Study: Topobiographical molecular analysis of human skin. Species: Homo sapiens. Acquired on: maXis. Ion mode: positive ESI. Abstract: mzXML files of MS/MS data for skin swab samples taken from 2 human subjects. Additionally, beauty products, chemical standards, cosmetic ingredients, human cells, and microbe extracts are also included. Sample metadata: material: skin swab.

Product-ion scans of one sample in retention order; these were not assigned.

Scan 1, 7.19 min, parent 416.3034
401.2131[100];
201.1063[51];
405.2872[49];
414.2885[48];
177.0915[47];
177.1114[43];
413.4135[39];
155.0966[37];
413.7552[37];
414.4146[34];
391.2584[33];
165.1078[31];
210.1202[31];
215.0451[30]

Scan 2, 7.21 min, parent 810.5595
810.5621[100];
807.6162[11];
177.0893[10];
795.4145[8];
377.1990[8];
401.2216[7];
273.1764[7];
183.0992[5];
806.6035[5];
101.0565[5];
577.2979[5];
471.2264[4];
178.0911[4];
778.3988[4]

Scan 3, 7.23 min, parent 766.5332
766.5357[100];
762.5804[21];
763.5819[8];
365.1344[4];
764.5828[3];
450.3089[3];
262.2494[3];
449.3036[3];
223.1467[2];
429.2986[2];
451.3306[2];
118.0709[2];
175.1241[2];
282.1935[2]

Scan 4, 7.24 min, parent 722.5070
722.5096[100];
718.5612[7];
719.5660[7];
105.0333[6];
365.1367[5];
177.0919[3];
720.5659[3];
337.1121[3];
105.0709[2];
378.3112[2];
701.5538[2];
441.2712[2];
467.2999[2];
701.5113[2]

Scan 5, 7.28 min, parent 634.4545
634.4576[100];
631.5082[7];
632.4966[4];
614.4875[3];
615.4902[2];
632.3456[2];
631.6821[2];
414.3315[2];
111.0472[2];
442.0400[2];
337.1060[2];
227.0661[2];
365.1331[2];
506.5213[2]

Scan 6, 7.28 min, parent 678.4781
365.1344[100];
337.1039[64];
678.4836[53];
366.1389[36];
109.0990[13];
338.1057[11];
675.5490[7];
367.1385[7];
163.0773[6];
661.4452[6];
237.1306[6];
318.0355[6];
337.1960[6];
288.1594[6]

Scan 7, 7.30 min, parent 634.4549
634.4568[100];
107.0837[15];
337.0993[14];
303.7026[11];
493.2958[11];
365.1287[10];
606.3861[10];
369.1444[10];
183.1597[10];
268.2133[10];
250.9880[9];
427.3580[9];
576.8319[9];
133.1011[8]

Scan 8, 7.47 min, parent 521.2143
521.2140[100];
105.0295[7];
177.0901[4];
179.0956[3];
178.0992[3];
237.2196[3];
443.4837[3];
171.1140[3];
117.0900[3];
165.0594[3];
178.1257[3];
519.3685[3];
193.1127[2];
210.1118[2]

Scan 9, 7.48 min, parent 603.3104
603.3135[100];
366.1375[8];
365.1364[8];
483.3644[8];
479.3461[6];
601.4126[6];
484.3641[5];
262.1088[5];
524.4224[5];
338.2081[5];
142.9338[4];
261.1093[4];
413.3814[4];
524.4518[4]

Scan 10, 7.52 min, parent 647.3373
647.3395[100];
527.3903[16];
337.1014[16];
239.0802[5];
528.3930[4];
261.1076[3];
567.4463[3];
243.1193[3];
483.3657[3];
338.1118[3];
142.9363[3];
529.3901[3];
333.2103[2];
265.1013[2]

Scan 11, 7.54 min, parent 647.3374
647.3417[100];
337.1032[13];
527.3915[10];
528.3906[6];
142.9359[6];
239.0835[4];
195.0576[3];
567.4434[3];
265.0986[3];
315.1242[2];
437.3362[2];
309.1354[2];
347.2483[2];
241.0956[2]

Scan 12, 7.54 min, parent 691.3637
691.3676[100];
571.4167[29];
365.1335[12];
572.4205[8];
142.9364[6];
591.4316[6];
611.4081[6];
239.0846[5];
527.3875[5];
587.4145[5];
195.0643[4];
265.0994[4];
283.1118[4];
309.1292[3]

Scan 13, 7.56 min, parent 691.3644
691.3670[100];
571.4178[27];
572.4163[10];
365.1348[10];
366.1378[6];
611.4697[4];
590.4329[4];
591.4332[4];
347.2484[3];
142.9353[3];
239.0852[2];
410.7056[2];
573.4233[2];
177.1118[2]

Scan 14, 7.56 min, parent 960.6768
309.2743[100];
960.6806[96];
310.2825[29];
311.2877[17];
337.1021[10];
944.6573[10];
392.2938[8];
295.2291[8];
597.5577[8];
943.6447[8];
945.6772[8];
646.4689[8];
109.1012[8];
182.1228[8]

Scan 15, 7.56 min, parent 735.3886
735.3902[100];
615.4431[25];
616.4468[13];
635.4684[5];
647.3361[5];
633.4504[4];
574.4726[4];
371.1644[3];
634.4571[3];
577.9218[3];
283.1130[3];
353.1574[3];
309.1316[3];
655.4350[2]

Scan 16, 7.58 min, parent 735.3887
735.3924[100];
615.4432[30];
634.4608[8];
616.4446[7];
633.4565[5];
239.0820[4];
195.0578[3];
655.4374[3];
221.0756[3];
656.5050[3];
635.4583[2];
347.2585[2];
263.2269[2];
731.5870[2]

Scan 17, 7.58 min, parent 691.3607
691.3656[100];
571.4172[43];
572.4237[20];
366.1393[15];
365.1328[13];
243.1199[12];
587.4051[9];
689.4907[8];
611.4772[7];
590.4449[6];
201.1167[6];
689.3865[6];
670.5286[6];
347.2492[6]

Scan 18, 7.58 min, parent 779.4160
779.4192[100];
659.4696[39];
678.4843[21];
660.4740[17];
699.5140[11];
679.4956[10];
365.1322[8];
777.5214[7];
661.4721[5];
691.3640[5];
677.4815[4];
401.2041[4];
571.4163[4];
522.2584[4]

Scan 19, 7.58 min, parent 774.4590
677.4801[100];
678.4830[48];
659.4681[15];
679.4849[9];
489.3180[5];
759.5121[5];
619.5639[5];
195.1349[5];
240.8930[5];
673.5395[5];
691.3707[5];
680.4950[4];
191.1781[4];
463.3100[4]

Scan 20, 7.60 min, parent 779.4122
779.4194[100];
659.4710[34];
660.4719[18];
699.5428[10];
239.0902[6];
677.4813[6];
283.1141[5];
678.4902[5];
397.1722[5];
661.4625[5];
615.4387[4];
135.1158[4];
679.4865[4];
133.1012[3]

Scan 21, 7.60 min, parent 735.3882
735.3934[100];
616.4504[22];
615.4407[16];
635.4601[8];
239.0802[7];
571.4192[7];
655.4972[6];
656.5148[6];
733.5394[6];
549.3720[6];
634.4584[6];
633.4589[5];
646.8281[5];
636.4600[5]

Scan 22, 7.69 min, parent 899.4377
177.2021[100];
377.4329[64];
577.6646[32];
105.0982[22];
178.2061[15];
578.6678[14];
378.4354[13];
777.8947[9];
705.7932[6];
111.1134[5];
123.1202[5];
106.1029[5];
778.9024[4];
255.3163[4]

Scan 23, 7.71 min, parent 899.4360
177.2016[100];
377.4331[82];
577.6614[57];
111.1138[28];
105.0984[25];
578.6672[23];
378.4355[21];
178.2051[19];
705.7942[14];
777.8912[11];
379.4362[9];
123.1206[8];
579.6700[7];
706.8023[7]

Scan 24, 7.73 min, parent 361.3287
163.1774[100];
105.0983[34];
164.1819[15];
151.1892[13];
106.1045[6];
106.1392[4];
265.2487[3];
91.1081[3];
155.8103[3];
221.2542[3];
309.2546[3];
323.2845[2];
122.1063[2];
137.1067[2]

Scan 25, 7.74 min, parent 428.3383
105.1384[100];
120.1626[74];
119.1596[71];
145.1897[71];
208.2599[71];
127.1526[68];
234.2975[68];
426.7341[68];
148.1805[65];
157.1113[65];
181.2034[65];
210.2565[65];
412.6691[65];
195.2307[61]

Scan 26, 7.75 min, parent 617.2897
177.2018[100];
601.6994[100];
105.0990[54];
377.4314[42];
379.4340[42];
602.7169[39];
614.8749[39];
201.2428[37];
291.3490[37];
354.3997[36];
111.1153[35];
336.3886[35];
334.4101[33];
135.1644[30]

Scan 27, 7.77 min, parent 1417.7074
201.2385[100];
1415.6648[63];
1414.6644[53];
401.4722[49];
377.4348[46];
841.9564[37];
177.2020[33];
202.2404[33];
1413.6589[31];
274.3384[27];
641.7150[27];
273.3394[26];
383.4476[26];
1001.1379[25]

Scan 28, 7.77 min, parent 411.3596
177.2019[100];
396.6682[97];
105.0980[36];
105.1356[24];
273.3422[24];
273.2001[24];
201.2379[20];
251.2045[20];
107.1162[17];
194.2456[17];
397.6739[16];
377.4301[15];
146.1660[14];
149.0801[14]

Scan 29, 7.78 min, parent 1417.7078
1414.2009[100];
401.3391[87];
1415.2205[77];
1413.1971[73];
201.1767[64];
177.1475[57];
377.3105[40];
402.3442[32];
799.6308[27];
1041.8633[27];
255.2387[25];
273.2556[24];
378.3163[23];
895.7409[21]

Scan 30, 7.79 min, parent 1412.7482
401.3414[100];
201.1744[86];
177.1431[79];
377.3099[72];
273.2573[59];
255.2398[45];
383.3277[45];
183.1550[39];
473.4252[38];
402.3524[38];
378.3156[34];
577.4952[32];
256.2439[31];
365.3140[30]

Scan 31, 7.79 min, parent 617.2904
615.6116[100];
601.5134[27];
427.4906[21];
203.0789[21];
289.2277[20];
337.2072[20];
338.2206[20];
600.6534[19];
185.1936[18];
204.0887[18];
412.4417[18];
420.3419[18];
453.4941[18];
201.1760[17]

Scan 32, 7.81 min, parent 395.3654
395.3642[100];
177.0910[45];
105.0332[22];
105.0689[16];
109.0982[15];
255.2055[15];
133.0982[15];
130.0794[14];
145.0983[14];
241.1924[12];
256.2151[11];
96.0906[10];
261.2632[10];
322.6831[10]

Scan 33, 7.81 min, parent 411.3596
411.3607[100];
177.0890[16];
396.4155[13];
395.3664[7];
251.0481[6];
123.0413[5];
397.4229[4];
105.0343[4];
271.2088[3];
185.1321[3];
327.7312[3];
123.1185[3];
187.1720[3];
175.1136[3]

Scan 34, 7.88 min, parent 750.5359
750.5424[100];
365.1324[9];
746.5885[8];
411.3545[8];
269.7101[6];
662.9152[5];
747.5855[5];
712.4691[5];
748.5319[5];
328.7578[5];
160.0482[5];
298.7521[5];
746.2943[5];
201.1065[5]

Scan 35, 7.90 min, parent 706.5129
706.5148[100];
365.1350[60];
702.5565[12];
366.1357[10];
703.5638[7];
367.1385[6];
274.1756[6];
109.0991[5];
377.3260[5];
98.9887[4];
703.5098[4];
439.7986[3];
660.4248[3];
134.9933[3]

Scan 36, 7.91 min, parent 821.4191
821.4131[100];
818.3986[67];
817.3991[37];
177.0900[24];
819.3989[20];
599.2735[19];
617.3002[15];
801.4122[14];
178.0984[13];
481.2636[13];
600.2925[13];
365.1303[12];
819.5095[12];
411.3693[12]

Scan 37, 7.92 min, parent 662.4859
662.4905[100];
365.1426[7];
658.5356[6];
265.0970[5];
660.5366[5];
659.5480[4];
641.4940[4];
435.3260[4];
247.1105[3];
315.2305[3];
337.1141[3];
115.0787[3];
185.0809[3];
187.1449[3]

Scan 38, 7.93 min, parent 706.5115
365.1343[100];
366.1382[37];
542.4439[30];
706.5130[20];
543.4473[13];
540.4570[8];
201.1116[8];
455.3314[7];
367.1424[6];
193.0437[6];
456.7665[6];
541.4601[6];
116.0726[6];
121.0996[5]

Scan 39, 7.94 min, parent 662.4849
662.4886[100];
659.5249[13];
337.1070[10];
365.1431[9];
648.4524[8];
327.2297[8];
455.4119[8];
171.1375[7];
658.5463[7];
325.2096[7];
349.2329[7];
443.3582[7];
142.9378[7];
177.1091[7]

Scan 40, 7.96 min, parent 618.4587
618.4613[100];
599.4602[9];
377.1895[7];
615.5156[6];
188.0161[6];
191.0818[6];
265.1777[6];
427.1982[6];
453.3519[6];
191.1340[5];
281.2124[5];
365.2397[5];
479.9297[5];
109.1032[5]

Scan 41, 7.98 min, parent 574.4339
574.4362[100];
572.2536[9];
105.0302[7];
337.0976[7];
557.4490[6];
279.2321[6];
572.7576[6];
554.4625[6];
572.3621[6];
192.9386[6];
141.1109[5];
443.2239[5];
290.1745[5];
434.9170[5]

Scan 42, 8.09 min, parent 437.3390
437.3378[100];
419.3672[10];
239.1474[8];
173.1327[6];
211.1483[5];
269.1536[5];
321.6800[5];
259.1738[5];
229.1921[5];
227.1469[5];
399.2268[5];
195.1162[5];
107.0837[4];
231.1739[4]

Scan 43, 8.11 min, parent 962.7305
962.7374[100];
173.1521[20];
231.1921[10];
960.7323[9];
945.7195[8];
463.3544[8];
175.1319[7];
133.0943[7];
149.0972[7];
289.2325[7];
352.2187[7];
409.3085[7];
475.3412[7];
233.1643[7]

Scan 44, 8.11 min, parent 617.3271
597.5331[100];
183.1033[91];
111.0402[73];
377.1996[73];
538.4716[64];
165.0900[62];
201.1147[60];
217.1232[60];
365.1371[58];
409.3447[58];
602.3159[58];
171.1165[56];
315.3007[53];
484.7983[53]

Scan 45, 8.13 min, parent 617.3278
105.0307[100];
111.0424[76];
177.0862[72];
449.3139[71];
601.3173[71];
201.1065[60];
151.0359[57];
497.3733[57];
265.1055[55];
239.0942[53];
498.3811[48];
615.4681[48];
538.4717[47];
253.1663[45]

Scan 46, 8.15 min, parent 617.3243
497.3776[100];
475.2893[88];
275.1575[83];
136.0742[68];
325.1520[68];
377.1951[68];
538.4416[66];
135.0788[63];
137.1082[61];
442.3120[59];
142.9376[56];
183.0953[56];
311.2235[56];
427.3585[56]

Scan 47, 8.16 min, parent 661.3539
661.3547[100];
541.4034[31];
313.2718[16];
507.4008[10];
467.3650[7];
659.4424[6];
542.4077[6];
195.0598[6];
255.2235[5];
317.2383[5];
581.4042[5];
119.0884[5];
609.4798[4];
221.0734[4]

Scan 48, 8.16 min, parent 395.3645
395.3668[100];
177.0906[33];
133.1016[21];
159.1151[16];
107.0811[15];
157.1039[14];
145.0987[14];
241.1914[14];
131.0826[13];
173.1371[13];
233.2220[12];
105.0297[11];
182.2086[11];
187.1447[11]

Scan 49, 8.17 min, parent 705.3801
705.3839[100];
365.1331[73];
585.4329[24];
366.1376[24];
266.1017[11];
586.4323[10];
703.4484[10];
603.4561[7];
405.2961[7];
163.0781[7];
337.0975[6];
227.1310[6];
701.6414[6];
703.5090[6]

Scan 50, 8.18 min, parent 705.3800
705.3806[100];
365.1330[40];
585.4355[26];
586.4319[12];
366.1372[9];
265.0945[5];
405.2947[4];
625.5010[4];
497.3820[4];
280.1563[3];
252.1517[3];
287.1484[3];
604.4357[3];
626.5184[3]

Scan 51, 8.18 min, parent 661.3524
661.3550[100];
541.4068[18];
500.7477[8];
507.4005[7];
542.4167[7];
229.1383[7];
177.0886[6];
582.5076[6];
119.0819[6];
142.9376[6];
207.1366[5];
581.4232[5];
313.2755[5];
600.3014[5]

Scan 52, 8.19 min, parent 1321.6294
1321.6381[100];
177.0902[10];
377.1933[9];
1317.6808[8];
945.4427[5];
745.3448[4];
1318.6888[4];
201.1110[3];
378.1977[3];
1316.6663[3];
999.4878[3];
946.4462[2];
105.0343[2];
178.0934[2]

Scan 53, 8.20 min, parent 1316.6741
1316.6758[100];
377.1934[94];
177.0895[92];
201.1092[26];
255.1586[20];
401.2144[17];
383.2021[15];
378.1969[14];
105.0321[13];
111.0424[10];
183.0990[10];
577.2959[9];
256.1599[7];
745.3359[7]

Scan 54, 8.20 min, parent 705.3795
705.3817[100];
585.4326[27];
365.1332[17];
586.4333[13];
366.1365[7];
239.0836[4];
283.1105[4];
287.1420[4];
603.4476[4];
625.4290[4];
243.1238[4];
625.5009[3];
453.2401[3];
703.5055[3]

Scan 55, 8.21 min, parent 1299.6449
377.1920[100];
177.0895[96];
577.2943[41];
1299.6383[26];
378.1950[25];
777.4087[25];
977.5148[22];
255.1615[19];
178.0904[19];
383.2046[16];
201.1103[15];
1105.5624[15];
1123.5511[14];
105.0320[13]

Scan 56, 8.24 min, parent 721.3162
721.3193[100];
642.5143[19];
177.0890[10];
643.5154[9];
105.0319[8];
377.1953[4];
644.5257[3];
337.1052[2];
297.1313[2];
469.2384[2];
717.4368[2];
719.5054[2];
396.2214[2];
284.2577[2]

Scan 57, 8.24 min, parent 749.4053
749.4087[100];
630.4609[24];
629.4579[23];
648.4736[9];
173.1469[7];
649.4744[7];
647.4660[7];
746.6407[6];
365.1336[6];
291.2150[5];
747.6487[5];
747.5515[5];
713.9976[5];
747.4576[5]

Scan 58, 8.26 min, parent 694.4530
694.4582[100];
679.4784[15];
691.4665[15];
377.1968[14];
473.1324[14];
692.4514[14];
227.1272[13];
678.6069[10];
157.1211[10];
219.0990[10];
281.2854[10];
310.3282[10];
252.2714[9];
295.1466[9]

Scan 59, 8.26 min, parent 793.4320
793.4315[100];
673.4805[29];
105.0340[20];
309.2720[15];
692.4959[15];
790.6879[13];
791.5303[12];
674.4891[12];
790.5342[10];
277.2122[9];
365.1347[9];
459.2757[9];
274.1718[8];
789.5828[8]

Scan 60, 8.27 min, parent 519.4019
177.0898[100];
105.0326[32];
178.0923[23];
510.8893[19];
173.1542[19];
519.4016[17];
511.3940[16];
517.2615[14];
377.1953[12];
111.0409[10];
513.3676[10];
378.1946[9];
500.2301[9];
516.2518[8]

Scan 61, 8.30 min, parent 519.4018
177.0893[100];
178.0930[64];
519.4022[58];
516.2598[50];
510.8923[49];
511.3849[42];
377.1909[39];
173.1503[38];
105.0325[27];
517.2615[26];
231.1948[25];
513.8731[23];
123.0419[20];
269.7202[20]

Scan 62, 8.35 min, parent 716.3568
177.0901[100];
377.1938[39];
105.0335[28];
716.3622[19];
178.0922[19];
577.2979[18];
378.1987[17];
578.2976[9];
713.3660[8];
505.2327[8];
714.4546[7];
699.3327[7];
714.5342[7];
129.0518[5]

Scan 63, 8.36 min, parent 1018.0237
1018.0241[100];
377.1911[92];
1015.5423[73];
401.2164[66];
1016.0584[49];
728.9072[38];
115.1091[36];
1015.6871[35];
378.1996[34];
402.2228[33];
801.4337[33];
177.0919[32];
428.2480[31];
712.3570[31]

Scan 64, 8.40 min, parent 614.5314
596.5243[100];
340.2830[36];
597.5247[36];
341.2841[30];
401.2180[27];
377.1933[26];
253.2535[21];
105.0293[20];
273.1638[19];
578.5179[18];
298.2707[15];
560.5098[15];
177.0887[14];
111.0452[14]

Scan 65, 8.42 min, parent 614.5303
596.5215[100];
177.0908[80];
273.1734[60];
578.5156[46];
579.5193[36];
105.0333[36];
401.2144[36];
201.1112[35];
597.5363[30];
217.1438[29];
595.3033[25];
341.2855[24];
577.2986[24];
111.0412[23]

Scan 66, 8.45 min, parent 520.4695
177.0877[100];
105.0328[83];
520.4628[78];
296.2556[71];
266.2461[69];
477.3126[64];
298.2704[60];
378.1930[45];
268.2223[44];
178.0906[42];
502.4570[42];
297.2532[37];
484.4527[37];
107.0406[32]

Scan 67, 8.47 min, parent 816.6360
816.6400[100];
177.0891[45];
365.1435[23];
201.1098[22];
799.6177[19];
105.0311[18];
111.0426[16];
442.2087[15];
256.2026[13];
577.2930[13];
800.6082[13];
813.5367[13];
619.3853[12];
654.6102[12]

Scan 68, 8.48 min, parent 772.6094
772.6129[100];
755.5844[15];
610.5121[7];
610.4736[6];
611.5026[6];
770.5396[6];
347.2381[5];
107.0714[5];
109.1046[5];
189.0917[5];
365.1298[5];
757.5883[5];
178.0948[5];
756.5884[5]

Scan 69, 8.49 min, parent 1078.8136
1078.8171[100];
772.8853[14];
115.1135[14];
455.2588[12];
1075.8135[12];
125.0874[11];
681.4403[11];
232.1878[11];
651.4424[11];
272.0399[10];
261.1430[10];
590.2752[10];
920.4673[10];
173.1511[9]

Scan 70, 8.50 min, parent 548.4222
548.4232[100];
539.9099[95];
540.4133[45];
295.2245[42];
542.3889[33];
546.4868[30];
115.1112[25];
277.2144[24];
173.1546[24];
545.2337[23];
540.9175[20];
231.1923[18];
533.4495[16];
272.1901[15]

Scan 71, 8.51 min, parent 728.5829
728.5855[100];
725.5870[14];
711.5547[13];
570.4620[9];
133.0861[8];
309.1962[7];
712.5521[7];
337.1058[6];
522.3990[6];
726.5789[6];
183.1007[5];
119.0819[5];
714.5597[5];
726.5107[5]

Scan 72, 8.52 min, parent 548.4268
539.9108[100];
540.4149[62];
231.1922[62];
542.3932[45];
272.2037[39];
173.1499[38];
546.4697[31];
117.0916[28];
540.9208[25];
542.8947[24];
277.2157[24];
379.3454[24];
295.2251[21];
115.1069[21]

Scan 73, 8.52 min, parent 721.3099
721.3182[100];
105.0311[11];
177.0869[7];
283.2596[5];
178.0922[5];
719.4616[5];
379.2104[4];
149.0972[4];
378.1971[3];
579.3131[3];
719.5151[3];
252.0128[3];
399.1753[3];
111.0431[2]

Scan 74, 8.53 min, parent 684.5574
684.5593[100];
667.5306[39];
668.5309[14];
133.0839[11];
415.2441[9];
97.1007[6];
221.1375[5];
105.0331[5];
667.4784[5];
107.0837[5];
265.1636[5];
371.2216[4];
395.2393[4];
385.3600[4]

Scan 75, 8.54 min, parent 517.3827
177.0892[100];
517.3832[26];
105.0321[19];
377.1929[13];
178.0923[9];
515.3725[7];
177.1266[5];
477.3123[4];
378.1952[4];
155.1091[3];
514.2686[3];
377.2523[3];
409.2923[3];
481.3896[3]

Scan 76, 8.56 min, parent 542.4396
542.4385[100];
115.1063[13];
540.4044[12];
118.0925[10];
232.1998[10];
177.0869[10];
178.0964[10];
95.0468[9];
112.0750[9];
135.1171[9];
176.0900[9];
289.2358[9];
136.0788[8];
152.1545[8]

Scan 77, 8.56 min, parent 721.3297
177.0882[100];
283.2591[42];
178.0946[41];
378.2009[40];
377.2033[36];
106.0359[34];
179.0954[33];
719.5168[31];
105.0319[29];
267.1530[29];
719.4732[29];
718.4603[26];
123.0403[25];
409.3567[25]

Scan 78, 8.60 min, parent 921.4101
789.9896[100];
565.9623[62];
677.9828[61];
433.9448[50];
321.9258[38];
177.0897[37];
453.9460[30];
250.9095[27];
105.0330[25];
545.2388[24];
657.9780[23];
247.9301[23];
341.9301[22];
791.0002[22]

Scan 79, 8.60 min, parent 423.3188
251.0419[100];
107.0838[57];
421.2051[57];
423.3132[54];
377.3332[50];
177.0897[44];
127.0698[43];
203.1190[43];
195.1209[39];
223.1230[39];
247.2041[39];
253.1632[39];
404.3682[39];
405.3555[37]

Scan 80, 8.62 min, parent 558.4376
558.4399[100];
556.4569[43];
201.1487[13];
542.4966[13];
556.5200[13];
151.1092[12];
326.2894[12];
491.3737[12];
119.0841[12];
145.0969[12];
149.1288[12];
229.1712[12];
311.2364[12];
539.4081[12]

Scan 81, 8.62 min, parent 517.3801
177.0892[100];
377.1935[19];
105.0331[18];
178.0919[11];
514.4124[10];
466.3359[6];
378.1992[5];
106.0335[4];
515.4263[3];
107.0200[2];
468.3364[2];
228.2091[2]

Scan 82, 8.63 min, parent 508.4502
491.4289[100];
492.4305[42];
239.1465[27];
493.4368[17];
133.0841[16];
508.4537[15];
273.1664[10];
177.1097[8];
240.1524[6];
341.3440[5];
195.1188[5];
209.1138[4];
253.2909[4];
443.4175[4]

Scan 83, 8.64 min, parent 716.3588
177.0897[100];
377.1940[51];
105.0325[41];
716.3622[26];
577.2950[22];
178.0947[22];
696.5361[19];
378.2013[17];
534.4863[14];
123.0449[14];
713.3704[13];
262.2525[12];
714.3687[11];
535.4901[11]

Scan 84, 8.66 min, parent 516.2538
177.0894[100];
105.0324[20];
377.1918[15];
513.4064[13];
178.0929[13];
513.2668[8];
123.0440[8];
514.2667[7];
514.4153[6];
419.3726[6];
106.0349[4];
500.2221[4];
217.1496[4];
379.2039[3]

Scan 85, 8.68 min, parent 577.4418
577.4451[100];
569.4354[65];
568.9337[54];
569.9382[26];
575.4728[21];
173.1526[21];
115.1105[19];
231.1954[17];
575.4166[12];
563.4969[11];
571.4075[11];
163.0755[11];
349.2571[11];
560.5090[11]

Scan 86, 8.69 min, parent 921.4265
921.4233[100];
789.9915[32];
177.0915[23];
677.9735[21];
565.9603[20];
321.9261[15];
453.9444[10];
105.0328[9];
433.9393[8];
678.9756[7];
250.9091[7];
799.3820[7];
431.9460[7];
675.9803[7]

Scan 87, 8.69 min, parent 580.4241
580.4257[100];
577.9494[68];
577.4462[60];
568.9296[32];
569.4328[30];
578.4493[20];
115.1113[17];
173.1537[16];
571.4075[15];
569.9378[14];
174.1519[11];
289.2405[11];
270.2261[10];
570.4252[10]

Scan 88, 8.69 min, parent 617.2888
617.2927[100];
309.2736[8];
601.3280[8];
411.3613[7];
178.0955[6];
581.4498[6];
602.3195[5];
201.1139[5];
475.3108[5];
614.4813[5];
101.0616[4];
596.5129[4];
217.0324[4];
209.1186[4]

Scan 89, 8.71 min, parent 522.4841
441.3528[100];
522.4856[63];
280.2593[42];
442.3553[34];
284.2569[20];
298.2681[19];
443.3605[16];
264.2620[15];
504.4808[14];
150.1405[12];
252.2623[12];
439.4231[11];
159.1163[11];
270.2450[11]

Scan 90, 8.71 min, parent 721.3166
721.3184[100];
177.0897[10];
283.2607[8];
379.1967[4];
105.0325[3];
178.0919[3];
718.3647[3];
123.0403[2];
377.1927[2];
558.5056[2];
361.2231[2];
113.0529[2];
381.1152[2];
693.2933[2]

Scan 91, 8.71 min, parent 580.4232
580.4254[100];
577.9486[61];
568.9282[40];
577.4442[38];
571.4117[35];
571.9167[32];
569.4328[30];
173.1542[29];
578.4512[27];
369.2583[14];
243.1687[11];
115.1100[11];
484.3431[11];
301.7138[11]
